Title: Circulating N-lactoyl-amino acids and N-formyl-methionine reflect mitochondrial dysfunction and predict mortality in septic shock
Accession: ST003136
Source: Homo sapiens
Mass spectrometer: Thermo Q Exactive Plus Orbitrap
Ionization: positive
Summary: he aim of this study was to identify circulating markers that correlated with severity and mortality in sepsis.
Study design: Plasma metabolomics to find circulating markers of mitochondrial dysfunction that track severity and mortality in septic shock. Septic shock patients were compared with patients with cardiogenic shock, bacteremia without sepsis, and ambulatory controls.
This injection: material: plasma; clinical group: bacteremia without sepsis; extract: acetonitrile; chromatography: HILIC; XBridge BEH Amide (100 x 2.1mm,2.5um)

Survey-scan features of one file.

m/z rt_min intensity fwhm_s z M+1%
243.139 4.55 1.9e5 6 - -
306.002 4.55 1.8e5 6 - -
189.123 4.55 1.4e5 12 - -
220.151 4.55 9.6e4 6 - -
501.198 4.55 9.3e4 12 - -
159.065 4.55 9.0e4 8 - -
118.050 4.55 8.9e4 4 - -
76.039 4.55 8.7e4 7 - -
288.087 4.55 8.6e4 8 - -
239.100 4.55 7.8e4 4 - -
424.073 4.55 7.3e4 7 - -
217.118 4.55 7.1e4 7 - -
147.118 4.55 5.7e4 6 - -
158.118 4.55 4.7e4 17 - -
102.055 4.57 5.5e5 7 - -
200.128 4.57 4.1e5 6 - -
457.161 4.57 2.2e5 6 - -
165.014 4.57 2.0e5 8 - -
151.058 4.57 2.0e5 5 - -
87.026 4.57 1.6e5 6 - -
157.061 4.57 1.3e5 4 - -
162.113 4.57 1.3e5 8 - -
219.136 4.57 1.2e5 10 - -
151.056 4.57 1.2e5 5 - -
222.155 4.57 1.1e5 6 - -
102.037 4.57 1.0e5 6 - -
195.113 4.57 9.5e4 6 - -
137.071 4.57 6.3e4 11 - -
398.254 4.57 5.8e4 5 - -
519.088 4.59 1.0e6 11 - -
262.038 4.59 7.6e5 8 1 13
390.009 4.59 7.2e5 12 1 15
433.999 4.59 4.4e5 11 1 15
561.073 4.59 3.4e5 11 - -
891.540 4.59 2.0e5 4 2 74
521.085 4.59 1.4e5 11 - -
742.162 4.59 1.2e5 5 - -
392.045 4.59 1.2e5 10 - -
240.943 4.59 1.1e5 7 - -
227.006 4.61 3.7e5 7 - -
